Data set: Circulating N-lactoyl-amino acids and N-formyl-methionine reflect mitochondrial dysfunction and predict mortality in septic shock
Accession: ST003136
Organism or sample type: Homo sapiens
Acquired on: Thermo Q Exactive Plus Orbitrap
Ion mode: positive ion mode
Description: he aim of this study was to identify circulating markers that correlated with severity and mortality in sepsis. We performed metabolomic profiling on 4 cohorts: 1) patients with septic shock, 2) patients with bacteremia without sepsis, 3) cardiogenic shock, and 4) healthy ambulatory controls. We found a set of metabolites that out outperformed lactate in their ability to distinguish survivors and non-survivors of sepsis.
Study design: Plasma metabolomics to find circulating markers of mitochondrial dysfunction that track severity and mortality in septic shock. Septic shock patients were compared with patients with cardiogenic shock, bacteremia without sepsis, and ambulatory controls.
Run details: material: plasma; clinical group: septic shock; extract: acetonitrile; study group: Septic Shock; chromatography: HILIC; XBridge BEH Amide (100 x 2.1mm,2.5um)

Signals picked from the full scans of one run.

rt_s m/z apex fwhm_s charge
84 125.071 2.1e5 5 -
84 97.040 1.7e5 6 -
86 151.111 2.9e5 5 -
87 279.159 9.2e5 6 -
87 152.070 8.1e5 7 -
87 83.085 3.8e5 5 -
87 115.075 2.9e5 11 -
87 136.076 1.6e5 6 -
88 142.123 6.1e5 7 -
88 816.590 4.7e5 5 -
88 130.086 4.3e5 7 -
88 155.107 2.4e5 9 -
88 98.983 2.3e5 13 -
88 128.107 2.0e5 8 -
88 173.117 1.5e5 5 -
88 183.101 1.5e5 6 -
88 141.091 1.4e5 7 -
88 93.021 1.1e5 6 -
89 92.843 8.5e5 5 -
89 820.583 6.9e5 6 1
89 830.568 6.9e5 5 1
89 87.398 6.8e5 3 -
89 790.574 6.5e5 5 1
89 198.128 6.0e5 6 -
89 820.618 5.9e5 6 -
89 860.616 5.2e5 5 1
89 92.507 4.4e5 3 -
89 858.598 3.8e5 5 -
89 862.630 3.7e5 5 -
89 343.172 3.4e5 5 -
89 87.508 3.0e5 12 -
89 764.557 2.9e5 5 -
89 191.164 2.3e5 8 -
89 822.633 2.1e5 9 -
89 131.107 1.6e5 6 -
89 828.549 1.5e5 5 -
90 149.117 9.9e5 6 -
90 89.952 9.3e5 7 -
90 84.507 8.2e5 3 -
90 89.615 7.5e5 3 -
90 205.097 6.9e5 7 -
90 357.167 6.2e5 6 -
90 363.216 6.1e5 6 -
90 794.566 5.6e5 8 1
90 748.526 3.0e5 5 -
90 251.185 2.3e5 6 -
90 122.096 1.9e5 9 -
90 92.955 1.8e5 6 -
90 201.639 1.5e5 6 -
90 842.595 1.3e5 9 -
91 86.949 1.0e6 5 -
91 98.984 9.2e5 10 -
91 792.552 7.6e5 9 1
91 394.222 6.6e5 6 1
91 778.536 4.9e5 7 1
91 195.639 2.5e5 7 -
91 87.621 2.4e5 7 -
91 90.400 1.3e5 6 -
91 776.557 1.2e5 5 -
91 71.072 1.2e5 8 -
93 81.393 9.9e5 5 -
93 754.538 6.7e5 7 1
93 742.574 4.5e5 7 1
93 86.096 4.0e5 14 -
93 790.538 2.5e5 9 -
93 824.614 1.2e5 7 -
94 81.504 7.1e5 5 -
94 84.060 6.5e5 7 -
94 766.535 5.2e5 7 1
94 189.639 3.8e5 8 -
94 111.117 2.5e5 6 -
94 702.504 1.9e5 5 -
94 373.158 1.5e5 7 -
94 140.011 1.4e5 10 -
95 768.552 9.3e5 8 1
95 363.166 7.6e5 6 -
95 770.567 5.4e5 8 1
95 354.072 4.8e5 5 -
95 84.730 4.8e5 7 -
95 740.522 4.7e5 7 1
95 135.101 4.3e5 10 -
95 742.536 4.1e5 6 1
95 744.589 3.6e5 7 1
95 87.622 3.4e5 9 -
95 90.288 2.5e5 9 -
95 800.613 2.3e5 10 -
95 189.890 1.9e5 7 -
95 431.315 1.7e5 7 -
95 81.616 1.5e5 5 -
95 196.647 1.2e5 6 -
95 196.144 9.2e4 26 -
96 424.142 1.0e6 6 1
96 748.548 6.7e5 6 1
96 716.522 5.6e5 6 1
96 195.087 5.5e5 6 -
96 786.659 4.4e5 9 -
96 718.536 4.3e5 6 -
96 822.563 4.0e5 5 1
96 746.604 3.8e5 8 1
96 159.101 3.6e5 6 -
